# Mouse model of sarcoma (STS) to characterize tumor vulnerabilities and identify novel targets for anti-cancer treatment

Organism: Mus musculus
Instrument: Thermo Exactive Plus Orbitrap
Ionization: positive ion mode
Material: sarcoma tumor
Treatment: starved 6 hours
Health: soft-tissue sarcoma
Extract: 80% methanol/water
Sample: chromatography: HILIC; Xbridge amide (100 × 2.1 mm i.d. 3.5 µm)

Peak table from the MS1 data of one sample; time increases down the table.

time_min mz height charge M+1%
7.64 170.097 6.7e4 - -
7.64 786.599 6.5e4 - -
7.64 232.129 5.1e4 - -
7.64 203.139 4.1e4 - -
7.66 615.175 4.7e5 - -
7.66 320.074 4.6e5 - -
7.66 129.066 4.0e5 - -
7.66 162.022 2.8e5 - -
7.66 149.058 2.8e5 - -
7.66 92.016 2.8e5 - -
7.66 76.022 2.6e5 - -
7.66 77.022 2.1e5 - -
7.66 131.034 2.0e5 - -
7.66 112.023 1.9e5 - -
7.66 100.076 1.6e5 - -
7.66 245.107 1.6e5 - -
7.66 291.065 1.6e5 - -
7.66 346.047 1.6e5 - -
7.66 186.008 1.4e5 - -
7.66 117.066 1.2e5 - -
7.66 112.051 1.0e5 - -
7.66 568.138 8.3e4 - -
7.66 189.087 6.4e4 - -
7.66 189.132 4.5e4 - -
7.67 160.097 4.9e5 - -
7.67 458.074 4.2e5 - -
7.67 673.091 3.4e5 - -
7.67 658.140 3.2e5 - -
7.67 119.035 2.4e5 - -
7.67 231.027 1.4e5 - -
7.67 144.066 1.1e5 - -
7.69 405.010 5.0e5 - -
7.69 387.011 3.3e5 - -
7.69 176.128 3.0e5 - -
7.69 110.035 2.2e5 - -
7.69 87.262 2.0e5 - -
7.71 88.039 3.2e5 - -
7.71 132.125 3.1e5 - -
7.71 116.034 3.0e5 - -
7.71 86.060 2.3e5 - -
